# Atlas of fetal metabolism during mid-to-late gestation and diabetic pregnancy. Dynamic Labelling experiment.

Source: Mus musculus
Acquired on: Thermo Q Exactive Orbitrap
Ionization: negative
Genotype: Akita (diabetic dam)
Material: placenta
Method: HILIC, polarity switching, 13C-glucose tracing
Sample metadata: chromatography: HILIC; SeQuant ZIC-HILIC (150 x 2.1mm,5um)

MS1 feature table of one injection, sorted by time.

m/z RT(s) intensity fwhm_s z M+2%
283.263 94 3.1e7 13 1 2
281.247 94 1.1e7 10 1 -
303.231 94 1.1e7 10 1 -
327.231 94 8.9e6 10 1 -
485.280 94 3.0e6 13 1 -
311.167 94 2.1e6 13 1 -
325.183 94 2.0e6 13 1 4
886.549 94 1.2e6 10 - -
865.498 94 1.2e6 10 1 -
339.198 94 1.2e6 13 1 -
834.525 94 9.6e5 13 - -
305.247 94 9.6e5 10 - -
265.147 94 9.4e5 13 - -
331.263 94 7.4e5 10 - -
297.151 94 7.3e5 13 - -
465.302 94 4.7e5 13 - -
248.079 94 4.3e5 10 - -
293.175 94 2.1e5 37 - -
255.232 97 5.5e7 13 1 2
227.200 97 3.5e7 13 1 -
279.232 97 1.3e7 13 1 -
253.216 97 1.8e6 13 - -
447.132 97 1.5e6 13 - -
199.169 97 1.0e6 13 - -
277.216 97 1.0e6 13 - -
269.247 97 7.8e5 13 - -
241.216 97 7.4e5 13 - -
213.185 97 3.7e5 13 - -
297.242 97 3.7e5 13 - -
271.227 97 3.4e5 13 - -
269.211 97 3.2e5 13 - -
299.258 97 2.4e5 13 - -
619.286 101 1.2e6 9 - -
697.288 101 8.5e5 9 - -
171.137 101 7.0e5 12 - -
746.509 101 5.6e5 12 1 -
722.510 101 4.2e5 12 - -
766.536 101 4.1e5 12 1 -
762.504 101 4.0e5 18 - -
790.536 101 4.0e5 12 - -
568.265 101 3.5e5 12 - -
185.153 101 3.1e5 12 - -
157.122 104 2.8e6 12 1 -
866.551 104 7.4e5 17 1 -
336.326 104 7.3e5 15 - -
155.106 104 3.3e5 15 - -
698.555 104 2.8e5 14 1 21
840.536 104 2.7e5 14 1 -
233.153 104 2.3e5 12 - -
280.263 106 5.9e8 11 1 2
278.248 106 7.5e7 11 1 6
254.248 106 3.1e7 14 1 1
282.279 106 1.8e7 11 1 2
292.227 106 1.0e7 11 1 -
296.258 106 3.3e6 11 1 -
308.295 106 2.9e6 11 1 -
143.106 106 2.2e6 11 1 -
205.158 106 2.1e6 11 1 -
842.551 106 1.7e6 24 1 30
294.242 106 1.5e6 11 1 -
324.253 106 1.4e6 11 1 -
70.066 106 1.4e6 11 - -
243.170 106 1.2e6 8 - -
361.200 106 1.2e6 8 - -
276.232 106 1.1e6 11 - -
242.175 106 7.9e5 11 - -
310.310 106 7.1e5 11 1 -
310.237 106 7.0e5 11 - -
524.275 106 6.6e5 11 - -
277.155 106 5.1e5 8 - -
321.042 106 4.5e5 11 - -
199.006 106 4.3e5 11 - -
163.075 106 4.3e5 8 - -
186.112 106 4.1e5 11 - -
868.566 106 3.7e5 21 1 -
281.280 106 3.7e5 11 - -
792.536 106 3.5e5 20 1 -
462.297 106 3.2e5 11 - -
290.212 106 2.9e5 8 - -
252.232 106 2.5e5 11 - -
223.027 106 2.5e5 11 - -
210.148 106 2.4e5 11 - -
70.317 106 2.1e5 11 - -
211.133 106 2.1e5 14 - -
187.005 109 5.2e6 8 1 -
226.216 109 2.5e6 11 1 -
480.307 109 1.4e6 11 1 -
436.281 109 1.2e6 8 - -
818.552 109 1.1e6 20 1 -
452.276 109 1.0e6 8 - -
129.090 109 1.0e6 11 - -
314.269 109 7.3e5 8 - -
820.567 109 6.2e5 24 1 16
514.282 109 6.0e5 12 - -
500.275 109 4.9e5 11 - -
312.253 109 3.6e5 11 - -
464.312 109 3.3e5 11 - -
478.292 109 3.0e5 11 - -
148.951 109 2.7e5 11 - -
894.582 109 2.2e5 20 1 27
763.557 112 1.5e6 17 1 12
229.154 112 1.1e6 9 - -
198.185 112 9.0e5 8 - -
870.583 112 7.0e5 24 1 23
846.582 112 5.6e5 24 1 26
628.323 112 4.9e5 9 - -
165.039 112 4.4e5 14 - -
761.542 112 4.4e5 15 1 -
794.552 112 3.9e5 24 1 -
313.118 112 3.3e5 12 - -
584.354 115 9.9e6 12 1 -
129.054 115 4.8e6 12 - -
437.265 115 3.0e6 12 1 -
580.323 115 1.7e6 9 - -
604.323 115 1.5e6 12 - -
582.339 115 1.4e6 12 - -
435.250 115 1.3e6 9 - -
556.323 118 1.2e7 12 1 6
409.234 118 4.6e6 12 1 -
202.107 118 2.7e6 9 - -
407.278 118 2.2e6 12 1 -
115.075 118 1.5e6 12 - -
112.984 118 8.5e5 12 - -
170.117 118 8.5e5 21 1 -
215.139 118 7.2e5 9 - -
494.323 118 5.3e5 12 - -
431.216 118 4.6e5 12 - -
345.205 118 4.1e5 9 - -
172.990 121 1.0e7 13 1 4
135.043 121 4.3e6 13 1 -
172.096 121 1.3e6 13 - -
130.086 121 3.0e5 9 - -
378.240 121 2.1e5 13 - -
121.028 124 1.2e7 10 - -
201.123 124 2.8e6 9 - -
186.112 124 1.7e6 12 - -
178.049 124 1.3e6 19 - -
115.038 124 1.1e6 12 - -
192.065 124 8.5e5 12 - -
235.107 124 3.0e5 9 - -
156.065 124 2.6e5 16 - -
228.930 131 6.4e5 101 - -
162.959 131 3.7e5 107 - -
334.895 131 3.6e5 36 - -
400.866 131 3.2e5 30 - -
294.902 131 2.8e5 101 - -
183.065 134 7.5e5 16 1 -
148.999 137 3.5e5 13 - -
134.046 144 2.4e5 27 1 -
83.024 154 2.3e5 27 - -
121.039 161 8.1e5 17 1 -
204.065 164 5.9e5 27 1 -
212.001 174 4.5e6 14 1 4
189.032 178 2.7e5 41 1 4
218.102 181 1.4e6 64 1 1
89.023 181 7.5e5 10 - -
92.033 184 3.9e5 10 - -
130.049 184 2.4e5 41 1 -
166.016 188 1.7e6 27 1 4
110.974 188 2.3e5 14 - -
90.026 191 9.9e5 11 - -
111.018 195 1.2e6 14 1 -
196.027 195 2.1e5 27 - -
181.049 198 1.2e6 24 1 -
89.023 202 2.1e8 30 - -
92.030 202 2.7e5 27 - -
92.033 205 3.5e7 10 1 1
89.025 205 1.1e6 27 1 -
134.046 205 1.1e6 30 1 -
87.007 208 8.2e5 27 1 17
92.033 211 4.2e7 23 1 1
90.026 211 1.3e7 23 1 2
187.040 211 9.7e6 23 1 5
91.029 211 5.9e6 27 1 1
190.050 211 2.9e6 23 1 2
186.044 211 2.4e6 23 1 46
89.026 211 1.5e6 17 1 86
89.020 211 1.4e6 23 1 -
89.020 211 1.2e6 30 1 -
189.054 211 7.2e5 23 1 24
89.027 211 5.7e5 20 - -
89.013 211 2.7e5 20 - -
89.032 211 2.4e5 27 - -
89.032 215 2.8e5 17 - -
89.027 215 2.4e5 23 - -
193.060 215 2.1e5 23 - -
103.038 218 8.3e5 85 - -
94.979 222 2.1e6 101 - -
164.070 228 9.1e6 10 1 -
152.001 228 1.1e6 20 1 4
147.044 228 7.0e5 10 - -
249.048 228 3.1e5 10 - -
119.033 228 2.9e5 20 - -
146.964 231 5.9e5 13 - -
112.050 231 2.9e5 20 1 -
111.018 238 7.2e5 23 1 -
217.082 238 3.1e5 30 1 7
126.903 241 2.0e5 13 - -
150.012 245 2.3e5 27 1 6
157.012 248 6.2e5 20 1 -
135.030 251 3.6e6 20 1 -
128.034 255 3.1e6 27 1 1
146.044 255 1.4e6 23 1 -
190.049 255 2.5e5 20 1 -
160.060 255 2.5e5 20 1 5
116.034 255 2.0e5 26 - -
130.086 258 2.0e7 17 1 -
94.979 258 2.1e6 40 - -
124.990 261 1.7e6 13 1 4
131.089 261 1.3e6 36 1 -
189.039 261 7.5e5 20 1 -
142.086 261 2.0e5 23 1 -
193.070 265 8.8e5 23 1 2
75.007 268 2.3e5 19 - -
148.042 274 3.6e6 16 1 4
129.018 274 3.1e6 16 1 1
191.018 274 1.5e6 16 1 -
289.054 274 3.7e5 22 1 -
267.072 280 1.1e7 21 1 1
116.070 280 9.9e6 9 1 -
184.096 280 9.5e5 22 1 -
406.132 280 2.1e5 21 1 -
202.107 284 2.1e5 34 1 9
116.070 287 1.2e7 15 1 -
203.081 287 5.6e6 15 1 -
178.070 287 1.5e6 24 1 1
225.063 287 4.0e5 15 1 -
241.037 287 2.1e5 18 1 -
94.979 290 2.5e6 34 - -
169.097 290 2.3e6 28 1 -
175.071 290 5.6e5 18 1 -
152.994 290 3.9e5 18 - -
102.054 290 3.1e5 28 - -
216.097 290 2.5e5 21 1 -
253.018 290 2.1e5 15 - -
101.059 293 5.2e5 1122 - -
145.060 293 2.7e5 31 1 -
151.024 296 7.1e6 18 1 -
94.979 296 2.5e6 12 - -
205.081 296 2.8e5 22 1 -
105.018 299 5.4e5 16 1 -
179.054 299 3.9e5 19 1 -
300.038 305 7.7e5 54 1 4
204.912 308 4.1e5 40 1 7
146.081 308 2.2e5 23 1 -
88.039 311 3.6e5 17 - -
168.076 311 3.1e5 16 1 -
117.073 315 5.5e5 17 - -
181.027 315 3.1e5 23 1 4
243.061 318 1.2e6 20 1 2
80.915 325 5.4e5 14 - -
78.917 325 4.7e5 14 - -
276.852 325 2.2e5 33 - -
220.886 328 1.1e6 37 1 12
173.008 328 6.2e5 30 1 -
139.983 332 4.5e5 13 - -
202.047 332 2.8e5 17 - -
180.065 335 6.9e6 13 1 -
218.021 335 1.3e6 17 1 6
253.998 335 2.3e5 16 - -
142.997 338 4.4e5 27 1 -
111.018 338 3.5e5 20 1 -
287.051 338 2.8e5 20 1 -
167.019 342 8.8e6 13 1 -
135.028 342 8.0e6 13 1 1
211.000 342 9.1e5 13 1 -
226.995 342 7.1e5 13 - -
246.056 342 2.8e5 13 - -
108.900 345 2.6e6 13 - -
110.897 345 1.8e6 13 - -
145.013 345 9.0e5 13 1 -
90.934 345 7.5e5 16 - -
92.926 345 7.4e5 13 - -
94.924 345 5.0e5 13 - -
134.924 345 3.4e5 23 - -
112.894 345 2.9e5 13 - -
92.931 345 2.3e5 16 - -
208.984 345 2.2e5 23 - -
228.992 345 2.2e5 13 - -
113.950 345 2.1e5 13 - -
114.054 348 4.8e6 20 1 -
245.042 348 1.4e6 13 1 -
282.083 348 8.3e5 16 1 -
310.792 348 2.3e5 13 - -
95.984 352 1.6e6 16 - -
151.060 352 5.3e5 13 - -
220.886 355 2.6e6 25 1 13
276.852 355 7.0e5 23 - -
358.798 355 4.6e5 19 - -
204.912 355 3.1e5 19 - -
156.950 355 2.3e5 26 - -
414.764 355 2.1e5 16 - -
292.826 358 1.2e6 28 - -
72.968 358 1.1e6 38 - -
374.771 358 6.2e5 23 - -
336.816 358 3.3e5 28 - -
294.824 358 3.0e5 28 - -
301.826 358 2.6e5 28 - -
430.737 358 2.2e5 19 - -
173.092 361 1.8e6 16 1 -
280.102 364 7.5e5 15 1 -
169.097 364 5.6e5 25 1 -
250.092 364 3.1e5 13 - -
87.007 364 2.5e5 13 - -
195.049 368 4.0e7 15 1 1
276.891 368 1.3e6 18 1 22
177.039 368 7.4e5 15 - -
376.847 368 6.5e5 18 1 29
141.015 368 4.7e5 15 - -
102.054 368 4.1e5 18 - -
130.049 368 3.7e5 18 - -
294.902 368 3.2e5 18 - -
360.873 368 3.1e5 18 - -
160.060 368 3.0e5 15 - -
338.891 368 3.0e5 18 - -
138.979 368 2.9e5 18 - -
278.928 368 2.4e5 18 - -
101.023 371 1.3e7 12 1 1
308.097 371 1.2e7 12 1 2
222.097 371 3.4e6 18 1 -
156.989 371 2.8e6 18 1 6
160.948 371 2.6e6 32 1 6
200.979 371 2.5e6 15 1 7
262.128 371 1.9e6 15 1 -
241.011 371 1.7e6 15 1 7
180.005 371 1.3e6 18 1 7
73.028 371 1.1e6 18 1 -
346.053 371 1.1e6 12 1 -
238.935 371 7.7e5 15 - -
572.077 371 7.5e5 15 1 -
160.096 371 7.1e5 18 1 -
87.007 371 6.7e5 12 - -
146.081 371 6.7e5 18 - -
290.087 371 6.4e5 15 1 -
83.012 371 5.5e5 18 - -
233.005 371 5.0e5 12 - -
134.046 371 4.7e5 15 - -
197.021 371 4.3e5 15 - -
378.922 371 4.3e5 15 - -
226.011 371 4.2e5 12 - -
170.044 371 4.1e5 12 - -
256.946 371 4.1e5 22 - -
199.000 371 4.0e5 18 - -
300.936 371 3.8e5 18 - -
437.023 371 3.1e5 12 - -
225.037 371 3.0e5 15 - -
184.984 371 2.8e5 12 - -
71.012 371 2.8e5 22 - -
260.917 371 2.8e5 18 - -
469.201 371 2.4e5 12 - -
340.966 371 2.4e5 15 - -
544.306 371 2.2e5 12 - -
119.033 371 2.1e5 12 - -
101.023 373 1.3e7 18 1 1
158.117 373 3.0e6 18 1 -
331.070 373 1.2e6 15 1 -
298.113 373 1.1e6 12 - -
99.044 373 8.2e5 18 - -
142.997 373 5.0e5 18 - -
258.037 373 4.3e5 12 - -
292.066 373 4.0e5 12 - -
179.055 373 3.3e5 15 - -
79.955 373 3.1e5 12 - -
272.088 373 3.0e5 15 - -
144.101 373 2.8e5 18 - -
128.070 373 2.6e5 24 - -
220.118 373 2.6e5 18 - -
118.049 377 1.9e7 15 1 1
263.994 377 2.4e6 12 - -
285.111 377 2.0e6 12 - -
281.020 377 1.6e6 12 - -
74.023 377 6.8e5 12 - -
288.119 377 6.0e5 15 - -
72.008 377 4.9e5 12 - -
401.905 377 4.9e5 12 - -
248.020 377 4.1e5 12 - -
165.039 377 3.9e5 21 - -
433.111 377 3.0e5 12 - -
363.950 377 2.3e5 12 - -
293.918 377 2.1e5 18 - -
124.001 380 2.4e6 12 - -
223.962 380 2.2e6 15 - -
410.125 380 1.8e6 12 - -
123.999 380 7.1e5 12 - -
448.082 380 3.5e5 15 - -
124.014 380 3.5e5 15 - -
123.990 380 3.2e5 12 - -
124.006 382 3.8e8 15 1 5
286.977 382 2.9e7 12 1 12
179.972 382 5.2e6 15 1 5
249.021 382 3.9e6 9 - -
271.003 382 3.6e6 12 - -
79.955 382 3.0e6 12 - -
125.005 382 2.5e6 15 - -
449.946 382 1.5e6 12 - -
261.918 382 1.5e6 18 - -
342.943 382 1.3e6 12 - -
125.003 382 1.3e6 12 - -
317.884 382 1.2e6 18 - -
424.888 382 1.2e6 12 - -
